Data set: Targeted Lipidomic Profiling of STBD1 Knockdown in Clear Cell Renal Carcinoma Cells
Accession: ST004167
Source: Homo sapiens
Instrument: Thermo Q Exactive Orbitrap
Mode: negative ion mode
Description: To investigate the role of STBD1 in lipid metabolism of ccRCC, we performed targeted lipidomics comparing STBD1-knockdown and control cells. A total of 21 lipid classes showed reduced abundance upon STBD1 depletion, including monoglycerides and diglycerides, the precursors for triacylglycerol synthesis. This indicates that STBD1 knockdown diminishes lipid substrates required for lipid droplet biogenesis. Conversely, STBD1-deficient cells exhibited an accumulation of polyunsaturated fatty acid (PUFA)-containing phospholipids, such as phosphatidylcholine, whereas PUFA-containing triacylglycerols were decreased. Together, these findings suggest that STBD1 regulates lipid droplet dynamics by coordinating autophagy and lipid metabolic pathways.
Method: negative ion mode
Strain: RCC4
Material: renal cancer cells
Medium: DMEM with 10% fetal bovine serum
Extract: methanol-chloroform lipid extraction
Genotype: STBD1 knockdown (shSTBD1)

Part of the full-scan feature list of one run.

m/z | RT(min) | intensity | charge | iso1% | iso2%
845.6012 | 9.77 | 3.9e4 | - | - | -
859.6178 | 9.77 | 3.9e4 | - | - | -
1532.8837 | 9.80 | 8.5e4 | 1 | 105 | -
849.5860 | 9.80 | 6.7e4 | 1 | 54 | -
824.4986 | 9.80 | 5.4e4 | - | - | -
373.2235 | 9.80 | 2.5e4 | - | - | -
1526.1133 | 9.80 | 2.5e4 | - | - | -
902.5146 | 9.82 | 1.7e5 | 1 | 48 | 25
777.5615 | 9.82 | 1.6e5 | - | - | -
1460.0704 | 9.82 | 1.1e5 | 1 | 117 | 63
1482.0507 | 9.82 | 8.6e4 | 1 | 52 | -
970.5013 | 9.82 | 6.9e4 | 1 | 47 | -
896.4985 | 9.82 | 4.5e4 | - | - | -
769.9963 | 9.82 | 3.8e4 | - | - | -
933.4674 | 9.82 | 3.3e4 | - | - | -
215.0922 | 9.82 | 2.5e4 | - | - | -
247.9828 | 9.82 | 2.4e4 | - | - | -
1532.0680 | 9.85 | 1.5e5 | 1 | 78 | 73
1528.1332 | 9.85 | 1.1e5 | 1 | 111 | 40
842.4668 | 9.85 | 1.0e5 | 1 | 63 | -
719.6495 | 9.85 | 8.2e4 | - | - | -
281.2491 | 9.85 | 4.8e4 | - | - | -
1597.1210 | 9.85 | 4.4e4 | - | - | -
851.5152 | 9.85 | 4.0e4 | - | - | -
863.5651 | 9.85 | 3.6e4 | - | - | -
471.3330 | 9.85 | 3.6e4 | - | - | -
271.1916 | 9.85 | 3.1e4 | - | - | -
241.1078 | 9.85 | 2.1e4 | - | - | -
872.4980 | 9.88 | 1.7e5 | 1 | 38 | -
1508.0650 | 9.88 | 1.6e5 | 1 | 95 | -
712.5290 | 9.88 | 1.4e5 | 1 | 49 | -
741.5388 | 9.88 | 1.1e5 | - | - | -
826.5013 | 9.88 | 6.5e4 | - | - | -
840.5125 | 9.88 | 6.3e4 | 1 | 68 | -
1576.0515 | 9.88 | 5.7e4 | 1 | 98 | -
870.4858 | 9.88 | 4.5e4 | - | - | -
890.4682 | 9.88 | 3.3e4 | - | - | -
862.4961 | 9.88 | 3.1e4 | - | - | -
827.5182 | 9.91 | 1.3e5 | 1 | 53 | -
940.4856 | 9.91 | 7.9e4 | - | - | -
1008.4724 | 9.91 | 5.7e4 | - | - | -
928.5310 | 9.91 | 5.1e4 | - | - | -
1397.7900 | 9.91 | 4.1e4 | - | - | -
248.9844 | 9.91 | 4.0e4 | - | - | -
207.1387 | 9.91 | 3.1e4 | - | - | -
1001.4546 | 9.91 | 2.7e4 | - | - | -
281.2122 | 9.91 | 2.2e4 | - | - | -
1014.4885 | 9.93 | 8.7e4 | 1 | 59 | -
727.5489 | 9.93 | 7.9e4 | - | - | -
802.5976 | 9.93 | 6.7e4 | - | - | -
936.4729 | 9.93 | 5.0e4 | - | - | -
683.4432 | 9.96 | 1.0e5 | - | - | -
581.5270 | 9.96 | 9.2e4 | - | - | -
868.4863 | 9.96 | 8.3e4 | 1 | 60 | -
1303.7876 | 9.96 | 8.2e4 | - | - | -
688.5287 | 9.96 | 7.6e4 | 1 | 41 | -
1008.5381 | 9.96 | 5.1e4 | 1 | 46 | -
227.1286 | 9.96 | 4.4e4 | - | - | -
932.6009 | 9.96 | 3.9e4 | - | - | -
315.2542 | 9.96 | 3.4e4 | - | - | -
491.3600 | 9.96 | 2.4e4 | - | - | -
327.2179 | 9.96 | 2.2e4 | - | - | -
243.1237 | 9.96 | 2.1e4 | - | - | -
289.1296 | 9.96 | 1.5e4 | - | - | -
819.7345 | 9.99 | 1.8e5 | 1 | 34 | 44
830.5553 | 9.99 | 1.4e5 | 1 | 48 | -
673.4148 | 9.99 | 1.2e5 | - | - | -
943.7399 | 9.99 | 1.1e5 | 1 | 88 | -
846.7535 | 9.99 | 8.3e4 | 1 | 60 | -
628.5534 | 9.99 | 6.5e4 | - | - | -
635.5375 | 9.99 | 4.6e4 | - | - | -
1004.4612 | 9.99 | 4.2e4 | - | - | -
611.5260 | 9.99 | 3.9e4 | - | - | -
898.5396 | 9.99 | 3.7e4 | - | - | -
895.5025 | 9.99 | 3.6e4 | - | - | -
714.5428 | 9.99 | 3.2e4 | - | - | -
860.5658 | 9.99 | 3.2e4 | - | - | -
838.5574 | 9.99 | 1.9e4 | - | - | -
285.9088 | 9.99 | 1.7e4 | - | - | -
213.0765 | 9.99 | 1.7e4 | - | - | -
796.5920 | 9.99 | 1.6e4 | - | - | -
215.8681 | 9.99 | 1.5e4 | - | - | -
738.5449 | 10.01 | 1.3e5 | 1 | 48 | -
876.5507 | 10.01 | 4.1e4 | - | - | -
781.5596 | 10.01 | 2.9e4 | - | - | -
759.5743 | 10.01 | 2.0e4 | - | - | -
772.5496 | 10.01 | 2.0e4 | - | - | -
924.5956 | 10.04 | 1.5e5 | 1 | 50 | 16
978.5071 | 10.04 | 1.4e5 | 1 | 63 | -
832.5055 | 10.04 | 1.3e5 | 1 | 48 | -
803.5641 | 10.04 | 7.9e4 | - | - | -
900.4915 | 10.04 | 7.1e4 | - | - | -
1519.0946 | 10.04 | 6.3e4 | - | - | -
992.5843 | 10.04 | 5.5e4 | 1 | 47 | -
904.4976 | 10.04 | 5.0e4 | 1 | 67 | -
247.1186 | 10.04 | 4.5e4 | - | - | -
859.5214 | 10.04 | 3.7e4 | - | - | -
841.5792 | 10.04 | 3.1e4 | - | - | -
829.5795 | 10.04 | 2.8e4 | - | - | -
1040.4767 | 10.04 | 2.7e4 | - | - | -
847.5822 | 10.04 | 2.2e4 | - | - | -
878.5550 | 10.04 | 2.1e4 | - | - | -
856.5690 | 10.07 | 1.5e5 | 1 | 50 | -
800.5598 | 10.07 | 6.1e4 | 1 | 45 | -
701.5139 | 10.07 | 5.3e4 | - | - | -
1046.4956 | 10.07 | 5.1e4 | - | - | -
844.7224 | 10.07 | 4.0e4 | - | - | -
968.4785 | 10.07 | 3.9e4 | - | - | -
972.4905 | 10.07 | 3.6e4 | - | - | -
306.9377 | 10.07 | 2.7e4 | - | - | -
810.6572 | 10.07 | 2.5e4 | - | - | -
1114.4816 | 10.07 | 2.1e4 | - | - | -
1517.1372 | 10.07 | 1.5e4 | - | - | -
793.7270 | 10.09 | 1.7e5 | 1 | 62 | -
838.5962 | 10.09 | 1.1e5 | 1 | 51 | -
808.5631 | 10.09 | 8.6e4 | 1 | 41 | 34
792.5176 | 10.09 | 8.2e4 | 1 | 55 | -
1022.5540 | 10.09 | 5.1e4 | - | - | -
924.5548 | 10.09 | 5.0e4 | 1 | 67 | -
309.1711 | 10.09 | 2.5e4 | - | - | -
299.9609 | 10.09 | 2.4e4 | - | - | -
847.5489 | 10.09 | 2.4e4 | - | - | -
1090.5414 | 10.09 | 2.3e4 | - | - | -
882.6233 | 10.12 | 1.7e5 | 1 | 61 | 18
867.6320 | 10.12 | 1.6e5 | - | - | -
912.5948 | 10.12 | 1.6e5 | 1 | 60 | 19
954.5662 | 10.12 | 1.2e5 | 1 | 49 | -
843.5988 | 10.12 | 8.0e4 | - | - | -
892.5305 | 10.12 | 3.8e4 | - | - | -
1048.5689 | 10.12 | 2.9e4 | - | - | -
610.5418 | 10.12 | 2.8e4 | - | - | -
992.5403 | 10.12 | 2.6e4 | - | - | -
860.5023 | 10.12 | 2.4e4 | - | - | -
613.5165 | 10.15 | 1.1e5 | - | - | -
850.6421 | 10.15 | 1.1e5 | - | - | -
316.9481 | 10.15 | 7.5e4 | - | - | -
704.5603 | 10.15 | 6.9e4 | - | - | -
256.9551 | 10.15 | 6.8e4 | - | - | -
980.5824 | 10.15 | 5.8e4 | 1 | 52 | -
892.6440 | 10.15 | 5.0e4 | - | - | -
882.5836 | 10.15 | 4.4e4 | - | - | -
1036.5301 | 10.15 | 3.7e4 | - | - | -
934.6159 | 10.15 | 3.4e4 | - | - | -
950.6113 | 10.15 | 2.9e4 | - | - | -
306.9195 | 10.15 | 2.1e4 | - | - | -
1578.1690 | 10.15 | 2.1e4 | - | - | -
949.5563 | 10.15 | 1.7e4 | - | - | -
900.5550 | 10.17 | 1.6e5 | 1 | 45 | 31
754.5508 | 10.17 | 8.6e4 | 1 | 43 | -
968.5420 | 10.17 | 7.0e4 | 1 | 65 | 54
1027.5713 | 10.17 | 5.4e4 | - | - | -
384.9356 | 10.17 | 4.9e4 | - | - | -
822.5392 | 10.17 | 4.7e4 | 1 | 61 | -
378.9185 | 10.17 | 3.5e4 | - | - | -
894.5397 | 10.17 | 2.4e4 | - | - | -
473.3049 | 10.17 | 2.2e4 | - | - | -
377.2730 | 10.17 | 1.8e4 | - | - | -
1440.8958 | 10.20 | 1.3e5 | 1 | 73 | -
959.5847 | 10.20 | 1.2e5 | 1 | 57 | -
601.5167 | 10.20 | 5.6e4 | - | - | -
1049.5127 | 10.20 | 3.3e4 | - | - | -
1048.5085 | 10.20 | 2.9e4 | - | - | -
906.5151 | 10.20 | 2.5e4 | - | - | -
912.5355 | 10.23 | 1.5e5 | - | - | -
704.5240 | 10.23 | 8.9e4 | - | - | -
980.5218 | 10.23 | 8.3e4 | 1 | 56 | 30
1062.5460 | 10.23 | 6.8e4 | 1 | 49 | -
361.1636 | 10.23 | 6.5e4 | - | - | -
1522.1588 | 10.23 | 4.8e4 | 1 | 72 | -
904.5745 | 10.23 | 3.1e4 | 1 | 52 | -
1510.1800 | 10.23 | 2.7e4 | - | - | -
251.5074 | 10.23 | 1.8e4 | - | - | -
230.9556 | 10.23 | 1.8e4 | - | - | -
903.5103 | 10.23 | 1.8e4 | - | - | -
1176.7626 | 10.25 | 1.5e5 | 1 | 75 | -
994.5591 | 10.25 | 1.4e5 | 1 | 62 | 18
730.5760 | 10.25 | 1.3e5 | 1 | 48 | -
848.5555 | 10.25 | 1.3e5 | 1 | 50 | 44
916.5419 | 10.25 | 6.9e4 | 1 | 56 | 60
870.5626 | 10.25 | 4.7e4 | 1 | 70 | -
1604.1859 | 10.25 | 4.0e4 | - | - | -
1536.1946 | 10.25 | 3.9e4 | 1 | 102 | -
984.5303 | 10.25 | 3.5e4 | - | - | -
1130.5349 | 10.25 | 3.2e4 | - | - | -
986.5306 | 10.25 | 2.9e4 | - | - | -
828.6129 | 10.25 | 2.8e4 | - | - | -
1056.5277 | 10.25 | 2.6e4 | - | - | -
335.8914 | 10.25 | 2.4e4 | - | - | -
976.5848 | 10.25 | 2.1e4 | - | - | -
972.5610 | 10.25 | 1.9e4 | - | - | -
257.1393 | 10.25 | 1.5e4 | - | - | -
1237.8156 | 10.28 | 1.4e5 | 1 | 57 | -
792.5561 | 10.28 | 1.1e5 | 1 | 56 | -
742.5021 | 10.28 | 6.7e4 | 1 | 41 | -
920.5554 | 10.28 | 4.8e4 | 1 | 57 | -
1244.7505 | 10.28 | 3.2e4 | - | - | -
207.1387 | 10.28 | 2.0e4 | - | - | -
229.1081 | 10.28 | 2.0e4 | - | - | -
207.0661 | 10.28 | 1.8e4 | - | - | -
229.1807 | 10.28 | 1.7e4 | - | - | -
487.3221 | 10.28 | 1.6e4 | - | - | -
884.5989 | 10.31 | 1.8e5 | 1 | 45 | -
801.5736 | 10.31 | 1.2e5 | - | - | -
904.5308 | 10.31 | 7.6e4 | - | - | -
908.6002 | 10.31 | 6.8e4 | 1 | 47 | -
952.5863 | 10.31 | 6.7e4 | 1 | 65 | -
269.1550 | 10.31 | 2.3e4 | - | - | -
941.5536 | 10.31 | 1.9e4 | - | - | -
1446.1289 | 10.34 | 9.8e4 | 1 | 94 | 36
972.4764 | 10.34 | 7.1e4 | 1 | 41 | -
870.6235 | 10.34 | 7.1e4 | 1 | 52 | -
866.5159 | 10.34 | 6.5e4 | 1 | 36 | -
301.1663 | 10.34 | 5.6e4 | - | - | -
868.6344 | 10.34 | 4.1e4 | - | - | -
1514.1199 | 10.34 | 3.8e4 | 1 | 117 | -
1040.4654 | 10.34 | 3.3e4 | - | - | -
227.1650 | 10.34 | 2.1e4 | - | - | -
1402.0650 | 10.36 | 1.6e5 | 1 | 77 | 35
1474.0620 | 10.36 | 1.2e5 | 1 | 64 | 45
1424.0470 | 10.36 | 1.1e5 | 1 | 90 | 53
1452.8972 | 10.36 | 1.1e5 | 1 | 71 | -
785.5072 | 10.36 | 1.0e5 | 1 | 57 | -
830.4878 | 10.36 | 8.6e4 | 1 | 63 | -
826.4753 | 10.36 | 8.5e4 | 1 | 50 | 44
898.4748 | 10.36 | 8.4e4 | 1 | 47 | -
655.3511 | 10.36 | 8.0e4 | - | - | -
800.4551 | 10.36 | 7.0e4 | - | - | -
238.8915 | 10.36 | 5.1e4 | - | - | -
751.6567 | 10.36 | 5.0e4 | - | - | -
1542.0503 | 10.36 | 4.7e4 | 1 | 109 | -
421.2268 | 10.36 | 3.9e4 | - | - | -
966.4607 | 10.36 | 3.6e4 | - | - | -
943.6287 | 10.36 | 2.9e4 | - | - | -
1472.1410 | 10.36 | 2.5e4 | 1 | 87 | -
959.4430 | 10.36 | 2.5e4 | - | - | -
227.0924 | 10.36 | 2.5e4 | - | - | -
815.5154 | 10.36 | 2.5e4 | - | - | -
213.1492 | 10.36 | 2.4e4 | - | - | -
756.5897 | 10.36 | 1.9e4 | - | - | -
359.2077 | 10.36 | 1.8e4 | - | - | -
1502.0921 | 10.39 | 9.6e4 | 1 | 59 | 50
880.5023 | 10.39 | 8.3e4 | 1 | 41 | 45
876.4904 | 10.39 | 6.0e4 | - | - | -
1496.1416 | 10.39 | 4.8e4 | 1 | 92 | 64
311.2230 | 10.39 | 4.3e4 | - | - | -
255.2330 | 10.39 | 4.1e4 | - | - | -
850.4690 | 10.39 | 3.7e4 | - | - | -
1500.0794 | 10.39 | 3.5e4 | 1 | 145 | -
895.4680 | 10.39 | 3.3e4 | - | - | -
326.2209 | 10.39 | 3.0e4 | - | - | -
768.4803 | 10.39 | 2.6e4 | - | - | -
853.4917 | 10.39 | 2.6e4 | - | - | -
1526.0873 | 10.39 | 2.1e4 | - | - | -
214.1445 | 10.39 | 2.1e4 | - | - | -
485.3489 | 10.39 | 1.9e4 | - | - | -
954.5072 | 10.42 | 1.4e5 | 1 | 44 | -
835.5227 | 10.42 | 1.1e5 | - | - | -
808.5031 | 10.42 | 1.0e5 | 1 | 49 | 40
988.6951 | 10.42 | 8.7e4 | 1 | 55 | -
1478.0948 | 10.42 | 8.3e4 | 1 | 94 | 51
824.5442 | 10.42 | 7.8e4 | 1 | 40 | -
338.1976 | 10.42 | 5.8e4 | - | - | -
948.4886 | 10.42 | 4.5e4 | - | - | -
248.9625 | 10.42 | 4.3e4 | - | - | -
1528.1060 | 10.42 | 4.3e4 | 1 | 71 | -
861.5389 | 10.42 | 3.8e4 | - | - | -
827.5903 | 10.42 | 3.7e4 | - | - | -
281.2492 | 10.42 | 3.5e4 | - | - | -
932.5198 | 10.42 | 2.4e4 | - | - | -
257.2123 | 10.42 | 2.3e4 | - | - | -
209.0818 | 10.42 | 2.0e4 | - | - | -
1365.9746 | 10.42 | 2.0e4 | - | - | -
912.5351 | 10.44 | 1.7e5 | 1 | 64 | -
862.5193 | 10.44 | 1.5e5 | 1 | 54 | 22
962.6785 | 10.44 | 1.4e5 | 1 | 55 | -
934.6551 | 10.44 | 8.4e4 | 1 | 66 | -
930.5064 | 10.44 | 7.2e4 | - | - | -
980.5221 | 10.44 | 7.1e4 | - | - | -
834.5190 | 10.44 | 6.6e4 | - | - | -
1022.4933 | 10.44 | 4.0e4 | - | - | -
974.4962 | 10.44 | 3.3e4 | - | - | -
924.4908 | 10.44 | 3.2e4 | - | - | -
944.4777 | 10.44 | 3.2e4 | - | - | -
1090.4808 | 10.44 | 2.4e4 | - | - | -
1249.8168 | 10.47 | 1.2e5 | 1 | 78 | 32
629.4811 | 10.47 | 1.1e5 | - | - | -
790.5620 | 10.47 | 8.4e4 | - | - | -
219.8451 | 10.47 | 5.7e4 | - | - | -
784.5023 | 10.47 | 5.1e4 | - | - | -
744.5165 | 10.47 | 4.1e4 | - | - | -
221.8422 | 10.47 | 3.9e4 | - | - | -
852.4909 | 10.47 | 3.0e4 | - | - | -
325.8624 | 10.47 | 2.0e4 | - | - | -
316.9482 | 10.50 | 9.1e4 | - | - | -
384.9357 | 10.50 | 5.4e4 | - | - | -
976.6269 | 10.50 | 3.8e4 | - | - | -
452.9233 | 10.50 | 3.4e4 | - | - | -
310.9314 | 10.50 | 3.0e4 | - | - | -
1042.4872 | 10.50 | 2.5e4 | - | - | -
230.9556 | 10.50 | 2.2e4 | - | - | -
854.4925 | 10.50 | 2.2e4 | - | - | -
231.8710 | 10.50 | 2.2e4 | - | - | -
487.3225 | 10.50 | 1.9e4 | - | - | -
270.2156 | 10.50 | 1.8e4 | - | - | -
812.5424 | 10.50 | 1.6e4 | - | - | -
838.5186 | 10.53 | 1.5e5 | 1 | 45 | 16
906.5073 | 10.53 | 6.8e4 | 1 | 54 | -
1010.5539 | 10.53 | 6.4e4 | 1 | 66 | -
760.5062 | 10.53 | 4.1e4 | - | - | -
866.5470 | 10.53 | 2.1e4 | - | - | -
499.3643 | 10.53 | 2.0e4 | - | - | -
243.1237 | 10.53 | 2.0e4 | - | - | -
219.0871 | 10.53 | 1.7e4 | - | - | -
1014.7101 | 10.55 | 1.8e5 | 1 | 66 | 14
942.5667 | 10.55 | 1.6e5 | 1 | 48 | 16
803.6301 | 10.55 | 1.6e5 | 1 | 53 | -
655.4969 | 10.55 | 7.9e4 | 1 | 35 | -
956.5227 | 10.55 | 4.3e4 | - | - | -
1078.5394 | 10.55 | 3.1e4 | - | - | -
210.9493 | 10.55 | 3.1e4 | - | - | -
888.5354 | 10.58 | 9.9e4 | 1 | 46 | -
798.5605 | 10.58 | 3.7e4 | - | - | -
241.9463 | 10.58 | 2.1e4 | - | - | -
241.1080 | 10.58 | 2.0e4 | - | - | -
846.5625 | 10.61 | 1.2e5 | 1 | 50 | -
988.6947 | 10.61 | 7.9e4 | - | - | -
1540.1669 | 10.61 | 6.7e4 | 1 | 76 | -
959.5573 | 10.61 | 6.3e4 | - | - | -
796.5429 | 10.61 | 6.3e4 | 1 | 65 | -
1514.1539 | 10.61 | 5.4e4 | 1 | 95 | 69
1594.2004 | 10.61 | 5.1e4 | 1 | 110 | 76
1491.1578 | 10.61 | 4.3e4 | - | - | -
914.5507 | 10.61 | 4.2e4 | - | - | -
1567.1860 | 10.61 | 3.4e4 | - | - | -
971.5924 | 10.61 | 2.7e4 | - | - | -
1488.1382 | 10.61 | 2.5e4 | 1 | 99 | -
228.1604 | 10.61 | 2.0e4 | - | - | -
255.1241 | 10.61 | 1.8e4 | - | - | -
828.6130 | 10.61 | 1.8e4 | - | - | -
773.5903 | 10.63 | 1.2e5 | 1 | 25 | -
1688.2026 | 10.63 | 1.2e5 | 1 | 101 | 60
1646.2326 | 10.63 | 8.6e4 | 1 | 83 | 69
239.9029 | 10.63 | 8.3e4 | - | - | -
1030.5519 | 10.63 | 8.3e4 | 1 | 50 | -
802.5976 | 10.63 | 6.7e4 | - | - | -
1756.1893 | 10.63 | 6.5e4 | 1 | 103 | 45
884.5681 | 10.63 | 6.4e4 | 1 | 55 | -
239.9492 | 10.63 | 6.1e4 | - | - | -
863.5632 | 10.63 | 4.3e4 | - | - | -
1610.1822 | 10.63 | 4.2e4 | 1 | 67 | -
1662.1891 | 10.63 | 3.4e4 | 1 | 78 | -
1159.5097 | 10.63 | 3.3e4 | - | - | -
220.1466 | 10.63 | 2.9e4 | - | - | -
1604.1993 | 10.63 | 2.8e4 | - | - | -
1584.1603 | 10.63 | 2.3e4 | - | - | -
387.2392 | 10.63 | 2.2e4 | - | - | -
289.8858 | 10.63 | 2.2e4 | - | - | -
865.5807 | 10.63 | 2.0e4 | - | - | -
257.1394 | 10.63 | 2.0e4 | - | - | -
255.1966 | 10.63 | 1.9e4 | - | - | -
205.9880 | 10.63 | 1.7e4 | - | - | -
309.2076 | 10.63 | 1.7e4 | - | - | -
362.8756 | 10.63 | 1.4e4 | - | - | -
849.5979 | 10.66 | 1.5e5 | 1 | 49 | 26
848.5952 | 10.66 | 1.0e5 | - | - | -
917.5830 | 10.66 | 8.7e4 | 1 | 51 | -
946.5872 | 10.66 | 7.4e4 | 1 | 47 | 28
1038.5783 | 10.66 | 6.3e4 | - | - | -
738.5454 | 10.66 | 6.0e4 | - | - | -
1714.2216 | 10.66 | 5.8e4 | 1 | 64 | -
221.0244 | 10.66 | 5.2e4 | - | - | -
923.6482 | 10.66 | 4.1e4 | 1 | 66 | -
799.6086 | 10.66 | 3.7e4 | - | - | -
862.5589 | 10.66 | 3.6e4 | - | - | -
208.2807 | 10.66 | 3.3e4 | - | - | -
1091.5227 | 10.66 | 2.8e4 | 1 | 82 | -
299.9610 | 10.66 | 2.8e4 | - | - | -
225.9600 | 10.66 | 2.5e4 | - | - | -
892.6440 | 10.66 | 2.2e4 | - | - | -
362.1668 | 10.66 | 1.6e4 | - | - | -
829.6461 | 10.69 | 1.5e5 | 1 | 51 | 14
836.5420 | 10.69 | 1.0e5 | - | - | -
962.5652 | 10.69 | 9.5e4 | 1 | 52 | -
846.6015 | 10.69 | 3.8e4 | 1 | 65 | -
1014.5735 | 10.69 | 3.6e4 | - | - | -
1028.5409 | 10.69 | 3.1e4 | - | - | -
213.0767 | 10.69 | 2.6e4 | - | - | -
875.6176 | 10.69 | 2.0e4 | - | - | -
952.5644 | 10.69 | 2.0e4 | - | - | -
1048.5254 | 10.69 | 1.7e4 | - | - | -
994.5985 | 10.72 | 1.4e5 | 1 | 62 | 25
1062.5857 | 10.72 | 6.5e4 | 1 | 46 | -
960.5542 | 10.72 | 5.9e4 | 1 | 41 | -
984.5637 | 10.72 | 5.6e4 | 1 | 79 | -
1098.5397 | 10.72 | 4.5e4 | 1 | 54 | -
1023.5336 | 10.72 | 3.0e4 | - | - | -
883.6258 | 10.72 | 2.4e4 | - | - | -
285.9089 | 10.72 | 2.3e4 | - | - | -
267.1968 | 10.72 | 2.2e4 | - | - | -
1166.5272 | 10.72 | 2.1e4 | - | - | -
